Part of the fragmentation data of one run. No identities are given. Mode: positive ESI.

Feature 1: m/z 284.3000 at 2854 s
# peak_mz  RelativeIntensity
128.1201  2
130.1755  5
153.1375  3
158.1341  7
163.1956  4
165.1258  2
172.1645  3
228.2326  4
239.9922  3
247.2206  10
249.3021  46
256.2170  5
266.2540  27
267.2940  100

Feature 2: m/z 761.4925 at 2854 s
# peak_mz  RelativeIntensity
184.0751  100
185.0786  13
219.1763  18
315.3129  2
509.1743  2

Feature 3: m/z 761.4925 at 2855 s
# peak_mz  RelativeIntensity
184.0224  7
203.1647  6
219.1419  100
464.1599  3
520.3352  3
576.1821  4
632.2695  7
687.8929  3
688.5094  13
716.5559  3
743.6920  6
744.4714  15

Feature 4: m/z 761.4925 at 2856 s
# peak_mz  RelativeIntensity
183.9977  8
203.0849  5
219.1394  100
464.0588  2
520.2499  3
576.2992  4
632.4484  6
687.6620  4
688.4349  13
743.7772  6
744.5054  16

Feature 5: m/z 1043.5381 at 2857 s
# peak_mz  RelativeIntensity
802.2382  34
858.3315  100
914.4248  70
970.4171  3

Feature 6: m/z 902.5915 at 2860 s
# peak_mz  RelativeIntensity
441.4034  8
601.4293  11
603.5909  100
604.9240  14
605.7062  7
621.5505  7
622.5874  7
635.3960  7
761.0461  9
826.1809  7
842.6842  8
844.6929  13
857.6185  11
885.7876  38

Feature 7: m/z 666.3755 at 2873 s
# peak_mz  RelativeIntensity
215.1452  3
223.0542  3
271.2084  7
279.1172  8
335.1805  11
433.1582  5
453.1272  6
509.1902  38
565.2537  17
621.3163  100

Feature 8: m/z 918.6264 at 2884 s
# peak_mz  RelativeIntensity
443.5182  8
627.3485  7
637.4625  100
638.3859  8
645.6150  9
661.6132  16
683.3934  8
702.9073  8
708.3705  19
715.6881  9
833.5720  11
861.1450  8
900.4413  30
901.6555  40

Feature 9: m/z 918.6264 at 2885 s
# peak_mz  RelativeIntensity
323.2661  8
480.3436  16
486.5735  11
620.7777  9
621.5703  11
637.3896  100
638.1876  7
722.5889  10
789.3892  10
833.7334  17
873.7125  11
886.7649  9
900.3794  10
910.0237  31

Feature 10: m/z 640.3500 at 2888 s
# peak_mz  RelativeIntensity
102.0919  4
133.0873  19
177.1130  7
223.1075  4
332.1345  6
387.2001  10
388.1995  15
433.1602  16
434.1628  18
453.0989  6
527.1916  8
528.1959  17
583.2559  34
584.2581  100

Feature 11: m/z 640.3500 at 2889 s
# peak_mz  RelativeIntensity
311.3574  3
341.1649  2
353.2207  3
388.1797  2
433.2166  9
434.1524  13
577.6426  3
582.3904  4
583.3118  14
584.2957  43
585.3830  4
605.5199  2
623.3561  100
624.2345  7

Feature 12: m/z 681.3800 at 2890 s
# peak_mz  RelativeIntensity
321.2614  5
353.3035  6
386.1753  3
397.4335  4
565.5005  4
609.5883  5
618.5899  4
621.5614  14
622.4589  100
625.4503  8
627.3072  7
635.4939  6
639.5290  7
663.7964  12

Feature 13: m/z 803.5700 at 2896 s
# peak_mz  RelativeIntensity
203.1189  8
204.1314  4
219.1260  100
220.1163  77
221.1068  21
527.5347  3
560.6721  3
562.3760  3
674.4624  2
729.5703  3
730.5675  13
784.8710  4
785.8502  20
786.5728  38

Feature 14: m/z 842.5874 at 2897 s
# peak_mz  RelativeIntensity
233.1411  83
291.2672  49
491.4579  44
560.7167  59
585.5785  52
586.5259  47
587.6842  83
606.4371  62
637.2771  92
642.4918  48
673.2955  53
782.4675  74
824.3097  59
825.5184  100

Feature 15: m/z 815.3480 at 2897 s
# peak_mz  RelativeIntensity
116.9693  27
184.0751  14
195.0383  100
219.1756  3

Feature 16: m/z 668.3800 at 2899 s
# peak_mz  RelativeIntensity
272.2121  3
279.1171  5
280.1203  5
336.1840  5
337.1869  4
434.1618  4
454.1299  4
455.1333  5
510.1941  18
511.1962  28
566.2554  3
567.2599  10
622.3199  12
623.3234  100

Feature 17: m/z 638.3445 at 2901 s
# peak_mz  RelativeIntensity
111.9986  2
161.9337  3
174.8962  3
338.0271  3
338.8533  3
393.0927  5
394.0930  5
469.1219  3
517.0918  3
525.1872  8
526.1877  27
581.2473  12
582.2520  100
622.3068  4

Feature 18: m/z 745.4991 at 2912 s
# peak_mz  RelativeIntensity
203.0857  6
219.1526  100
604.6655  5
659.4283  3
672.2428  14
689.5103  9
727.6776  7
728.5007  28
745.4996  4

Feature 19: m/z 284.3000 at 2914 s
# peak_mz  RelativeIntensity
69.0803  3
102.1346  5
171.1174  7
177.2104  4
178.1988  4
200.2235  6
213.2681  4
228.1756  7
239.2588  4
247.3096  4
248.2879  15
249.2342  53
266.2169  21
267.2830  100

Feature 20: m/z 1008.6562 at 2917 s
# peak_mz  RelativeIntensity
370.1449  56
665.5024  42
690.0883  45
772.4875  35
775.1052  41
791.9106  42
807.6962  55
922.8107  45
936.2552  47
939.8724  36
945.2659  38
948.3015  33
990.7715  80
991.3755  100

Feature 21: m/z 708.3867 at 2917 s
# peak_mz  RelativeIntensity
143.1096  7
171.1402  52
184.0754  40
185.0798  9
271.2055  7
279.1194  8
335.1817  10
495.2733  10
509.1916  33
551.3351  45
565.2589  12
607.3950  24
621.3177  100
667.2451  10

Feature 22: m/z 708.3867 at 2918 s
# peak_mz  RelativeIntensity
170.9895  2
607.5426  3
621.3137  100
663.4404  69
664.3052  2
667.2604  13
690.4508  7

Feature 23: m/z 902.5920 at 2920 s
# peak_mz  RelativeIntensity
284.2418  7
438.2520  8
550.3679  15
603.5912  100
605.5236  8
621.4496  38
684.4403  7
696.4330  6
741.7876  8
808.6000  6
834.6152  12
844.1094  9
884.4409  18
885.7709  22

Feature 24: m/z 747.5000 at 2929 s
# peak_mz  RelativeIntensity
184.0912  8
203.1859  9
204.1487  4
219.0819  100
220.1171  100
221.1057  21
562.1953  6
606.6401  14
618.4282  7
673.2950  10
674.4226  17
689.5486  4
729.0763  9
730.3464  82

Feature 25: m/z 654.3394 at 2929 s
# peak_mz  RelativeIntensity
101.0612  3
117.0120  3
158.9290  2
311.2978  100
354.1945  3
357.9496  3
359.0324  12
460.9997  3
484.3730  3
489.5159  3
581.2437  7
598.2292  4
627.6534  3
637.3113  3

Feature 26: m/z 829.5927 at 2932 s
# peak_mz  RelativeIntensity
203.0722  13
219.1255  100
219.7979  4
449.2342  5
559.8459  5
573.6335  9
726.4919  4
728.4725  6
769.4360  4
771.9104  5
794.7257  4
807.7108  4
811.5779  12
812.6121  10

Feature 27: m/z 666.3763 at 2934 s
# peak_mz  RelativeIntensity
215.1454  3
223.0544  3
271.2086  7
279.1175  8
335.1808  11
433.1588  4
453.1284  6
509.1909  38
565.2545  17
621.3173  100

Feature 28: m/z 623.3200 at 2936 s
# peak_mz  RelativeIntensity
272.2164  8
352.1522  9
377.0980  10
378.0869  11
417.1682  28
433.1561  62
434.1660  100
435.1642  28
454.1589  8
509.1949  7
510.2018  29
511.1943  23
566.3223  35
567.3124  74

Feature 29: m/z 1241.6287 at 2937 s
# peak_mz  RelativeIntensity
470.3500  15
621.4133  100
816.7640  11
827.6680  35
835.7612  22
934.7021  13
1010.8510  17
1027.0338  31
1102.9763  10
1110.3544  15
1183.8525  42
1185.7787  35
1197.6000  12
1201.1655  14

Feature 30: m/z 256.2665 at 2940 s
# peak_mz  RelativeIntensity
130.1196  100
140.1132  19
165.1674  17
169.1888  19
195.2228  25
196.0834  21
197.1715  30
199.1427  31
213.1017  48
214.0975  63
215.1122  28
219.2193  30
220.2598  33
239.0714  95

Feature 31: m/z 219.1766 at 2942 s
# peak_mz  RelativeIntensity
121.0989  7
135.0910  6
141.0259  72
142.0545  16
149.1539  11
158.7993  7
163.1576  43
175.1596  4
201.2153  27
203.1993  100

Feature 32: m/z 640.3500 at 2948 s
# peak_mz  RelativeIntensity
115.0761  14
117.0925  12
133.0875  21
175.1346  9
331.1316  15
332.1397  10
377.0987  9
387.1968  18
388.2002  23
433.1558  25
434.1608  50
528.1936  13
583.2571  23
584.2589  100

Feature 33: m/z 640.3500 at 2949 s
# peak_mz  RelativeIntensity
219.1093  8
353.3324  3
387.1972  11
388.2018  7
433.2943  18
434.1727  17
506.7049  4
583.3423  17
584.2561  56
585.2659  7
605.4932  3
622.6469  12
623.3828  100
624.0310  5

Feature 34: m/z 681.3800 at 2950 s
# peak_mz  RelativeIntensity
171.0797  6
227.1352  12
269.2762  4
370.2727  5
397.2506  34
493.5280  7
557.6030  5
621.4167  25
622.3898  100
625.4615  19
637.5994  4
649.4443  8
652.4586  6
664.6212  4

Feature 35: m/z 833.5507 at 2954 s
# peak_mz  RelativeIntensity
107.0504  2
163.1135  36
184.0754  9
219.1767  100
344.1636  3
362.1750  19
369.1890  3
370.1903  4
380.1844  4
468.2182  5
524.2805  4

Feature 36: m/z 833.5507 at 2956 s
# peak_mz  RelativeIntensity
219.1192  7
486.2657  3
542.4174  5
592.2670  3
648.3749  15
686.3533  20
703.0712  3
704.3649  100
742.3757  11
760.3892  22
798.5461  3

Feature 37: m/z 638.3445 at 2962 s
# peak_mz  RelativeIntensity
130.9468  3
140.1119  3
226.2368  4
267.7027  3
393.0868  9
501.4952  3
507.7832  4
509.1774  7
525.1813  6
526.1873  29
576.0455  4
581.2516  16
582.2514  100
621.3185  6

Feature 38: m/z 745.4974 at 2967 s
# peak_mz  RelativeIntensity
184.0749  52
190.9158  10
210.2523  11
219.1765  100
237.9608  11
242.0578  11
262.2561  9
332.7639  10
380.3885  9
555.9999  10
603.2775  29
659.3521  22
684.9019  9

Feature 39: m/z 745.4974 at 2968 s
# peak_mz  RelativeIntensity
203.1926  5
219.1384  100
219.7658  4
504.2180  3
560.2228  4
604.5880  7
616.3773  2
672.3568  10
689.4650  11
715.5594  3
727.5530  13
728.5637  36

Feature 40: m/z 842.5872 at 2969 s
# peak_mz  RelativeIntensity
452.7712  15
493.7245  23
495.4935  14
585.5653  19
622.2542  29
623.2888  22
692.6392  17
765.2001  17
786.6974  14
787.4753  32
806.7844  19
808.7289  16
824.6597  100
825.5499  28

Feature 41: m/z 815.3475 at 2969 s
# peak_mz  RelativeIntensity
116.9692  29
184.0753  17
195.0382  100
219.1771  3

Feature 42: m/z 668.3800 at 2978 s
# peak_mz  RelativeIntensity
279.1171  2
280.1208  2
335.1809  3
336.1841  4
337.1865  3
510.1940  10
511.1966  16
566.2571  5
567.2602  15
622.3199  12
623.3237  100

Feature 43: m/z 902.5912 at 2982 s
# peak_mz  RelativeIntensity
339.3122  36
379.1849  7
575.2881  7
601.6434  7
603.6624  49
609.4817  6
621.3931  19
644.9959  5
694.7714  8
857.6721  6
866.7639  8
868.5256  9
885.1316  9
885.7634  100

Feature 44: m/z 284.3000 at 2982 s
# peak_mz  RelativeIntensity
88.1180  4
95.1050  2
150.1849  2
156.0961  3
158.1627  7
178.1994  3
192.1640  2
199.2137  3
214.2273  4
225.2487  2
228.2542  5
249.2559  59
266.2293  37
267.2745  100

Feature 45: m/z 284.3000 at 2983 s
# peak_mz  RelativeIntensity
88.1094  9
102.0745  6
125.1529  8
140.1174  7
143.1572  5
185.1712  6
186.2262  5
199.2426  6
228.2777  5
247.3121  15
248.2837  44
249.2311  100
249.9319  6
266.2285  78

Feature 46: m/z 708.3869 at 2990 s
# peak_mz  RelativeIntensity
184.0329  3
621.3573  100
623.6105  2
652.3474  2
663.5087  80
667.2281  13

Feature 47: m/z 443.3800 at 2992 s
# peak_mz  RelativeIntensity
95.0863  2
95.8583  2
108.8452  3
109.0350  3
109.1024  4
202.2049  2
309.0934  3
311.0862  8
355.2437  2
367.1495  5
387.1186  100
388.1217  22
402.8994  3
412.4619  2

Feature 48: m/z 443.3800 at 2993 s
# peak_mz  RelativeIntensity
179.1756  5
314.0955  16
317.2083  5
335.3524  24
343.2888  5
368.9872  7
370.0579  13
371.3268  13
387.1641  46
388.1491  17
407.4843  8
425.3885  100
426.4126  7
443.3864  69

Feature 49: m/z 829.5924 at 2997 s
# peak_mz  RelativeIntensity
203.1936  8
219.1074  100
339.3509  4
556.1810  5
645.4503  4
671.7405  6
681.5383  5
717.5817  4
738.5900  6
770.6044  7
771.6737  3
773.6842  5
784.6836  5
811.7856  18

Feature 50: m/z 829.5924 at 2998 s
# peak_mz  RelativeIntensity
203.1507  8
219.1061  100
542.3605  4
573.5101  8
644.3961  5
728.6442  3
769.6210  4
773.6735  7
780.6635  3
784.2579  7
788.4105  5
794.4269  5
811.6689  11
812.5570  9

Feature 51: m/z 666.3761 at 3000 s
# peak_mz  RelativeIntensity
215.1453  3
223.0544  3
271.2083  7
279.1173  9
335.1805  12
433.1581  5
453.1278  6
509.1904  39
565.2536  18
621.3167  100

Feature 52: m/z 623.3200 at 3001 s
# peak_mz  RelativeIntensity
147.1185  3
148.1218  2
189.1655  1
190.1693  1
239.0496  1
245.0000  3
295.1131  1
296.1149  1
377.0953  2
378.0984  3
433.1588  13
434.1619  20
435.1647  10
623.3240  100

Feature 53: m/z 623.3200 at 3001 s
# peak_mz  RelativeIntensity
352.2322  6
377.1146  8
378.1201  8
417.1902  20
433.2112  48
434.2048  81
435.1907  19
454.1631  8
509.2893  5
510.2299  19
511.2588  21
566.3354  27
567.3167  57
623.3260  100

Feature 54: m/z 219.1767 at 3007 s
# peak_mz  RelativeIntensity
119.0872  5
141.0624  13
145.0991  7
163.0915  100
201.1178  16
203.1310  38

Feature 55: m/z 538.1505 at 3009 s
# peak_mz  RelativeIntensity
104.1081  5
149.0462  5
254.2506  21
271.2780  11
281.2983  25
282.2821  100
283.2850  19
299.0646  7
299.3088  43
300.3133  6
301.0623  8
310.3125  18
327.3410  5
482.2277  5

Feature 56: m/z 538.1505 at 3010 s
# peak_mz  RelativeIntensity
253.2807  15
281.2660  100
282.2860  33
283.1536  10
292.2424  13
299.3192  34
309.3515  19
310.3757  12
465.4305  24
482.2608  24
505.2565  14
519.5565  34
520.5515  39
521.2659  76

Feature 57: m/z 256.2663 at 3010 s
# peak_mz  RelativeIntensity
57.0281  23
97.1210  60
102.0638  19
130.1022  14
153.1526  18
156.1259  27
196.1663  30
198.0607  33
220.2084  15
221.1801  100
224.0290  21
225.0154  20
228.2477  43
239.2323  92

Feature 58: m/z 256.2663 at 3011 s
# peak_mz  RelativeIntensity
83.1142  45
85.1212  19
112.1023  19
139.1167  16
196.1070  29
203.1744  73
220.2242  23
221.1892  55
221.8852  16
228.2743  23
237.1689  18
238.1922  77
239.2670  100
240.0650  19

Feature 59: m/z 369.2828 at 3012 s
# peak_mz  RelativeIntensity
233.2621  6
243.2698  9
253.2974  8
267.3313  13
281.2859  11
285.3366  18
295.3305  24
297.2989  30
299.3521  9
323.3229  8
327.2704  10
333.4125  9
351.3381  100
352.3042  6

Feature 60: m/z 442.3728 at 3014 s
# peak_mz  RelativeIntensity
225.2293  8
257.1962  17
311.7834  9
313.2282  83
330.3493  6
355.0612  7
367.3753  8
368.2072  14
369.2643  100
382.2009  6
387.0430  27
412.2279  10
424.4065  57
425.3409  38

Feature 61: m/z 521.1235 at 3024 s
# peak_mz  RelativeIntensity
223.0303  18
264.3138  12
281.0200  48
282.1463  13
297.1385  19
299.0302  15
403.4190  25
431.5218  34
447.4232  10
449.4160  100
467.5516  17
485.5479  8
503.4848  89
504.4595  12

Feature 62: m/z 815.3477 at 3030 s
# peak_mz  RelativeIntensity
116.9692  28
184.0750  13
195.0380  100
219.1764  4
233.1561  3
339.3301  3

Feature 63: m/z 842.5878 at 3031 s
# peak_mz  RelativeIntensity
406.4120  16
457.3912  24
560.4138  21
561.4832  21
585.4778  22
587.5995  20
623.2161  18
624.5103  76
783.4960  27
786.2803  47
787.4642  47
807.8776  22
824.7845  100
825.7693  17

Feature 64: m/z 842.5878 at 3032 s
# peak_mz  RelativeIntensity
291.2190  26
328.3731  28
404.3457  28
406.3736  29
477.1195  24
622.4174  24
624.4331  80
636.6840  48
708.6354  27
796.8588  33
807.8160  43
824.4601  100
825.3760  64
827.8203  25

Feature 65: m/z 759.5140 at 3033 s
# peak_mz  RelativeIntensity
177.0405  9
184.0492  13
203.1626  5
219.1436  100
282.1941  2
314.2978  2
325.3513  2
518.3149  3
618.6484  2
630.3574  2
686.3362  11
740.9249  4
741.7839  12
742.4998  38

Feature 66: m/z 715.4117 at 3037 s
# peak_mz  RelativeIntensity
547.2223  15
603.2858  100
659.3482  92
715.4119  94

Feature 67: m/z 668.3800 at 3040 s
# peak_mz  RelativeIntensity
272.2121  2
335.1797  2
336.1841  4
337.1860  3
510.1938  9
511.1964  14
566.2570  6
567.2592  16
622.3201  12
623.3235  100

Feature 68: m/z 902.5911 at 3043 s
# peak_mz  RelativeIntensity
333.9140  8
558.3892  5
593.4515  6
603.5940  100
605.7790  6
621.4382  35
646.5848  5
662.1815  9
801.4431  5
817.6062  11
846.4438  7
857.7618  5
858.5933  6
885.8070  13

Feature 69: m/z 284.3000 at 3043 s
# peak_mz  RelativeIntensity
88.0904  4
102.1066  3
136.1731  2
137.1624  3
150.1709  2
157.1873  5
158.2026  6
165.1543  2
199.1951  5
222.8384  2
228.1339  5
247.2849  7
249.2238  56
267.2823  100

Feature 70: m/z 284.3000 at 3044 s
# peak_mz  RelativeIntensity
88.1030  4
102.1324  4
111.1377  4
116.1335  5
130.1389  3
184.1764  3
196.1204  3
199.2353  3
200.2433  5
214.2100  5
228.2264  11
247.2469  5
250.1490  3
267.2502  100

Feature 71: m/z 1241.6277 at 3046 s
# peak_mz  RelativeIntensity
330.0768  6
335.2491  6
621.4439  100
697.7113  8
756.4149  5
780.6506  5
789.7056  12
1160.4498  19
1222.6271  7
1224.1680  7

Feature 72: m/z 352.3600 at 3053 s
# peak_mz  RelativeIntensity
170.2055  22
184.1900  35
198.1424  32
212.1620  39
226.2520  31
240.1985  40
247.2375  48
265.2293  22
268.2779  38
296.2749  34
310.3065  20
317.3631  48
334.3745  65
335.3396  100

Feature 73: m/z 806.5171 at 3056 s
# peak_mz  RelativeIntensity
152.0083  5
184.0754  11
219.1767  4
241.1591  3
370.1779  18
588.3477  14
806.5164  100

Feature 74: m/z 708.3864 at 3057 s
# peak_mz  RelativeIntensity
184.0751  100
185.0784  20
223.0548  15
271.2061  12
279.1167  14
335.1789  8
433.1585  26
439.2063  13
453.1296  9
495.2708  93
509.1902  37
551.3352  65
607.3984  10
621.3158  70

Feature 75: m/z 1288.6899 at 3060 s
# peak_mz  RelativeIntensity
627.4200  3
631.5409  6
667.1160  21
668.3135  25
683.3238  100
684.3929  64
685.2760  8
1019.3174  2
1020.5641  4
1029.7329  3
1034.3937  5
1169.9149  4
1252.8951  3

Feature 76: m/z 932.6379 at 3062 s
# peak_mz  RelativeIntensity
603.6029  19
621.2951  97
645.0221  18
647.6101  20
661.8259  100
721.4760  16
738.6655  18
820.6971  22
868.5294  28
875.2938  38
876.8922  31
901.2347  18
914.6454  37
915.7766  93

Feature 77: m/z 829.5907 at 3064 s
# peak_mz  RelativeIntensity
203.1085  11
219.0797  100
574.6370  3
643.4770  3
644.7346  3
728.5593  3
773.4261  7
784.4807  3
794.4120  6
797.4700  3
802.0876  3
811.7369  4
812.7261  14
820.7469  3

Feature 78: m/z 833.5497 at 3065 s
# peak_mz  RelativeIntensity
107.0504  69
147.0820  7
149.0977  3
163.1135  100
184.0754  4
203.1453  3
213.0933  7
219.1766  89
334.1799  6
380.1855  11
440.2225  5
486.2284  6
498.2289  9
546.2657  5

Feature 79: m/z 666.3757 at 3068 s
# peak_mz  RelativeIntensity
215.1453  3
223.0543  3
271.2087  7
279.1174  9
335.1805  11
433.1583  4
453.1271  7
509.1907  38
565.2541  16
621.3169  100

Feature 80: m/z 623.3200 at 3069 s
# peak_mz  RelativeIntensity
147.1184  3
148.1217  2
189.1660  1
244.9999  3
295.1135  1
296.1164  1
377.0951  2
378.0988  2
379.1012  1
423.3294  1
433.1589  11
434.1620  21
435.1646  9
623.3242  100

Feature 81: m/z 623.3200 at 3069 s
# peak_mz  RelativeIntensity
352.2016  8
377.1276  11
378.1072  11
417.2133  29
423.3832  16
433.2239  59
434.1938  100
435.1776  24
454.1821  7
509.2528  7
510.2364  24
511.2534  21
566.3207  36
567.3319  62

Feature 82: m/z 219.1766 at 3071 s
# peak_mz  RelativeIntensity
123.1050  17
141.0876  100
145.1922  6
163.2112  31
163.9200  23
201.2001  48
203.2286  65

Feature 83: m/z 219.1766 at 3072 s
# peak_mz  RelativeIntensity
107.1124  14
123.0549  9
135.1085  5
140.9899  100
145.1155  6
149.1678  23
161.2014  12
163.2102  63
191.0700  16
201.1222  61
203.2227  79
209.1171  6

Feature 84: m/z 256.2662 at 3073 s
# peak_mz  RelativeIntensity
82.9422  7
85.0994  6
89.0208  7
130.1612  26
180.0926  21
181.0927  9
192.1731  5
200.1978  27
214.1138  8
220.2131  23
221.2641  7
238.2950  100
239.1975  29
241.2609  13

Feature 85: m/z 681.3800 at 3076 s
# peak_mz  RelativeIntensity
370.4041  4
397.2119  4
411.4494  5
475.3286  4
590.7299  4
621.4915  20
622.3016  100
623.3714  14
625.4858  4
628.2758  4
639.5350  4
646.2616  5
663.6369  7
664.5901  5

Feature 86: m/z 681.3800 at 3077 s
# peak_mz  RelativeIntensity
195.0421  3
353.1952  3
487.0894  3
609.6551  3
616.1524  3
621.4200  14
622.3785  100
623.4495  16
625.3848  8
646.5068  5
652.5095  3
659.8259  3
663.6965  8
673.1132  4

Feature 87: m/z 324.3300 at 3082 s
# peak_mz  RelativeIntensity
111.0496  18
135.1684  19
137.0825  28
139.1657  24
151.1365  13
163.1484  20
226.2758  14
235.2197  30
251.2428  48
253.3175  62
265.2586  13
268.2957  40
306.2883  57
307.3620  100

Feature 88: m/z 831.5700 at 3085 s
# peak_mz  RelativeIntensity
184.0751  5
219.1765  66
231.1766  100
325.3245  41
460.1545  16
516.2186  11
572.2792  8
628.3454  3

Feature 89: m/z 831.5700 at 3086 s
# peak_mz  RelativeIntensity
175.1295  3
219.1497  45
231.1383  100
231.7831  5
393.3966  3
516.2628  7
572.3119  7
628.3209  4
702.5496  2
740.3289  12
774.7112  3
775.5558  57
796.4059  19
813.6747  3

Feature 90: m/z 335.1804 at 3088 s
# peak_mz  RelativeIntensity
166.1392  4
193.1493  3
205.1614  6
213.1761  6
215.1215  9
223.0420  31
243.1739  49
251.3178  2
265.3059  2
271.1921  41
277.1147  13
279.0943  100
279.8913  3
281.2311  6

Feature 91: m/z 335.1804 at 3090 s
# peak_mz  RelativeIntensity
193.1563  3
197.0300  3
205.0753  4
213.1547  8
215.1404  8
223.0182  22
243.1423  35
249.0922  3
271.1730  33
277.0808  9
279.0862  100
281.0951  5
305.2708  3
317.2851  21

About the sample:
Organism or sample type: Mus musculus
Instrument: LTQ Orbitrap Velos
Preparation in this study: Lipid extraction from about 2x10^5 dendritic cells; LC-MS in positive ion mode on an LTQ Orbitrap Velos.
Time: 4 h
Treatment: West Nile virus wild type (WNV-NY)
Method: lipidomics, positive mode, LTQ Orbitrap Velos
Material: dendritic cells
Title: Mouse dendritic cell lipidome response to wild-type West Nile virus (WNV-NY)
